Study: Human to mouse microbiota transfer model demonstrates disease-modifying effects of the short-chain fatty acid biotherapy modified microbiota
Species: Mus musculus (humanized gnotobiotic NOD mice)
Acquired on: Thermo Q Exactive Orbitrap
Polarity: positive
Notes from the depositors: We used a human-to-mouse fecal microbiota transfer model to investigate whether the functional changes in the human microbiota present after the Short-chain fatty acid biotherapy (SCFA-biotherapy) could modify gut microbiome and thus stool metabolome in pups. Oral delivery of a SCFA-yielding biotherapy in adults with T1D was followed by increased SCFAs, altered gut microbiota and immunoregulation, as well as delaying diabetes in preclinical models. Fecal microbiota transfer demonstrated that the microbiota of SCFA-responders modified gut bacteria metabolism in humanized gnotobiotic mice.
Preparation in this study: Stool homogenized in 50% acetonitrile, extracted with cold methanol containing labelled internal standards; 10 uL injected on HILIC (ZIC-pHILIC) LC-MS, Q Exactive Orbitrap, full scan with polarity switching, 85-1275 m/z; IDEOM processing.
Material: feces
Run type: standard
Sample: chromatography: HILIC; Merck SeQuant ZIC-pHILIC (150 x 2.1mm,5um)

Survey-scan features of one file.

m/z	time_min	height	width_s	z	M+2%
358.919	10.10	2.5e5	50	-	-
716.830	10.10	2.3e5	31	-	-
352.253	10.10	1.8e5	14	-	-
154.072	10.11	6.3e5	13	-	-
159.052	10.11	3.2e5	7	-	-
800.813	10.11	2.5e5	25	-	-
130.967	10.11	2.1e5	61	-	-
225.196	10.11	1.9e5	31	-	-
778.831	10.11	1.6e5	15	-	-
137.022	10.13	6.4e5	8	-	-
497.338	10.13	2.9e5	110	-	-
694.847	10.13	2.0e5	31	-	-
136.038	10.13	1.2e5	11	-	-
200.055	10.15	8.3e5	13	-	-
190.108	10.15	8.3e5	237	-	-
110.035	10.15	5.3e5	13	-	-
202.992	10.15	3.4e5	13	-	-
229.053	10.15	2.8e5	18	-	-
220.134	10.15	2.6e5	72	-	-
178.072	10.15	2.4e5	14	-	-
227.188	10.15	2.2e5	6	-	-
212.033	10.15	1.8e5	41	-	-
175.999	10.15	1.7e5	16	-	-
86.060	10.15	1.4e5	11	-	-
682.521	10.15	1.4e5	11	-	-
311.041	10.16	5.3e5	13	-	-
331.756	10.16	3.6e5	7	-	-
212.176	10.16	1.6e5	24	-	-
169.069	10.16	1.2e5	18	-	-
234.185	10.18	1.5e5	22	-	-
137.006	10.19	6.6e5	16	-	-
212.062	10.19	3.0e5	6	-	-
308.886	10.19	2.6e5	42	-	-
277.180	10.19	2.3e5	121	-	-
373.259	10.19	2.0e5	15	-	-
92.043	10.19	1.6e5	26	-	-
182.103	10.19	1.4e5	21	-	-
160.025	10.21	5.7e5	15	-	-
181.010	10.21	4.1e5	13	-	-
148.039	10.21	2.1e5	11	-	-
362.023	10.21	1.5e5	36	-	-
235.118	10.21	1.3e5	24	-	-
137.090	10.23	6.6e5	12	-	-
100.112	10.23	2.3e5	12	-	-
295.084	10.23	2.0e5	11	-	-
236.181	10.23	2.0e5	14	-	-
229.181	10.23	1.9e5	85	-	-
365.207	10.23	1.8e5	56	-	-
155.118	10.23	1.5e5	26	-	-
145.097	10.23	1.5e5	28	-	-
121.050	10.24	2.6e5	10	-	-
171.106	10.24	1.4e5	40	-	-
200.201	10.26	3.9e5	216	-	-
138.076	10.26	2.6e5	13	-	-
144.138	10.26	2.4e5	78	-	-
198.088	10.26	2.4e5	14	-	-
119.053	10.26	1.3e5	10	-	-
130.958	10.26	1.2e5	13	-	-
240.143	10.27	1.6e5	35	-	-
452.356	10.27	1.2e5	23	-	-
346.111	10.29	8.3e5	15	1	-
212.062	10.29	3.3e5	7	-	-
343.154	10.29	1.1e5	37	-	-
197.027	10.31	4.2e5	14	-	-
103.039	10.31	2.0e5	25	-	-
151.097	10.31	2.0e5	8	-	-
132.066	10.31	1.7e5	12	-	-
140.032	10.31	1.6e5	10	-	-
334.867	10.32	1.5e5	15	-	-
226.905	10.32	1.3e5	35	-	-
100.039	10.34	2.8e5	19	-	-
198.186	10.34	1.6e5	15	-	-
440.830	10.34	1.4e5	23	-	-
654.830	10.34	1.3e5	14	-	-
424.025	10.34	1.1e5	9	-	-
268.141	10.35	4.6e5	11	-	-
172.116	10.35	4.3e5	276	-	-
453.410	10.35	1.5e5	13	-	-
171.121	10.35	1.4e5	17	-	-
462.851	10.35	1.4e5	13	-	-
184.145	10.35	1.3e5	26	-	-
212.123	10.37	2.5e5	20	-	-
118.065	10.37	1.3e5	21	-	-
187.108	10.37	1.3e5	23	-	-
262.144	10.37	1.2e5	17	-	-
546.796	10.37	1.1e5	11	-	-
209.119	10.37	1.1e5	6	-	-
296.052	10.39	1.3e5	34	-	-
210.115	10.40	3.8e5	12	-	-
89.071	10.42	3.7e5	98	-	-
154.086	10.42	1.2e5	19	-	-
130.056	10.42	1.2e5	8	-	-
210.150	10.42	1.1e5	9	-	-
144.102	10.43	2.0e5	15	-	-
193.088	10.43	1.3e5	9	-	-
127.087	10.43	1.1e5	24	-	-
221.092	10.45	2.8e5	18	-	-
88.076	10.45	2.7e5	12	-	-
387.995	10.45	2.0e5	14	-	-
277.731	10.47	1.4e5	11	-	-
